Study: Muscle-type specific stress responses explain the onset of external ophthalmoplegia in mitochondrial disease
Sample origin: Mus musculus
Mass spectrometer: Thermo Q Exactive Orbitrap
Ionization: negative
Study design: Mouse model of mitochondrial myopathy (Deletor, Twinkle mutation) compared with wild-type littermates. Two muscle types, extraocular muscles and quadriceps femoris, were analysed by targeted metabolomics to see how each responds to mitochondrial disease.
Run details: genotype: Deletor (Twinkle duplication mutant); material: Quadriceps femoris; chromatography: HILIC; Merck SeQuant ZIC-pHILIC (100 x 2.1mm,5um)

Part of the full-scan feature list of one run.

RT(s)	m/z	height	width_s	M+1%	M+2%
527	273.989	1.8e6	12	-	-
527	355.935	1.6e6	10	-	-
527	357.933	4.0e5	12	-	-
527	160.953	3.7e5	27	-	-
527	299.865	2.9e5	8	-	-
528	398.818	2.1e6	58	-	-
528	292.828	2.0e6	49	-	-
528	216.916	1.8e6	70	-	-
528	141.974	1.2e6	70	-	-
528	400.816	8.2e5	39	-	-
528	455.891	7.6e5	13	-	-
528	376.772	7.4e5	26	-	-
528	161.953	5.0e5	36	-	-
528	193.072	4.3e5	9	-	-
528	213.079	2.7e5	9	-	-
528	115.040	2.3e5	22	-	-
529	156.914	6.6e5	36	-	-
529	555.849	4.5e5	13	-	-
529	337.821	4.3e5	24	-	-
529	736.646	3.9e5	35	-	-
531	374.774	1.7e6	45	-	-
531	254.872	1.5e6	57	-	-
531	118.958	1.5e6	73	-	-
531	138.992	6.6e5	21	-	-
531	191.020	5.2e5	24	-	-
531	240.858	4.5e5	62	-	-
531	103.041	4.1e5	10	-	-
531	612.644	3.2e5	10	-	-
531	135.066	2.9e5	31	-	-
532	60.988	2.0e6	9	-	-
532	338.893	5.2e5	8	-	-
532	144.991	3.8e5	88	-	-
533	336.818	6.6e6	56	-	-
533	101.025	1.8e6	10	-	-
533	181.029	1.5e6	7	-	-
533	164.039	7.6e5	8	-	-
533	140.979	6.9e5	49	-	-
533	300.937	6.4e5	12	-	-
533	96.990	2.8e5	51	-	-
534	60.980	8.2e6	14	-	-
534	222.098	2.5e6	10	-	-
534	200.981	1.2e6	12	-	-
534	220.119	9.9e5	10	-	-
534	156.991	4.5e5	7	-	-
534	400.894	3.7e5	8	-	-
534	180.007	3.2e5	10	-	-
535	121.030	9.9e5	30	-	-
535	158.119	6.4e5	10	-	-
535	457.988	6.4e5	6	-	-
535	360.862	5.0e5	49	-	-
535	99.046	4.6e5	8	-	-
535	358.032	3.0e5	7	-	-
535	143.108	2.4e5	10	-	-
535	85.030	1.9e5	19	-	-
536	96.970	3.5e6	6	-	-
536	436.774	3.5e6	51	-	-
536	474.730	1.0e6	39	-	-
536	346.120	5.4e5	9	-	-
536	162.954	4.8e5	13	-	-
536	173.009	4.6e5	33	-	-
538	59.014	2.9e6	36	-	-
538	438.772	1.3e6	49	-	-
538	598.731	6.5e5	12	-	-
538	159.966	4.4e5	53	-	-
538	218.914	3.8e5	27	-	-
539	173.082	9.0e5	9	-	-
539	712.603	2.9e5	8	-	-
539	91.668	2.0e5	15	-	-
540	97.984	8.7e5	16	-	-
541	71.014	6.0e5	21	-	-
541	674.646	4.8e5	38	-	-
542	96.970	7.2e6	6	-	-
542	135.030	2.4e6	10	-	-
542	217.030	5.1e5	19	-	-
542	116.963	3.3e5	6	-	-
542	226.937	2.2e5	8	-	-
543	215.033	1.7e6	13	-	-
543	173.093	1.5e6	10	-	-
543	179.056	7.3e5	12	-	-
543	472.751	5.1e5	17	-	-
543	610.665	3.3e5	17	-	-
543	197.022	3.2e5	7	-	-
543	514.683	2.7e5	12	-	-
545	167.021	2.9e6	9	-	-
546	61.006	6.6e6	8	-	-
546	113.952	2.9e6	8	-	-
546	245.043	7.5e5	9	-	-
546	366.760	4.6e5	20	-	-
546	190.892	3.4e5	14	-	-
546	572.708	3.3e5	16	-	-
546	548.662	2.8e5	5	-	-
547	410.751	1.3e6	19	-	-
547	234.882	4.6e5	17	-	-
547	160.953	3.0e5	10	-	-
548	383.115	4.0e5	10	-	-
548	102.057	3.6e5	37	-	-
548	368.758	2.9e5	16	-	-
549	98.967	4.1e6	10	-	-
549	310.794	2.2e6	19	-	-
549	312.792	1.3e6	17	-	-
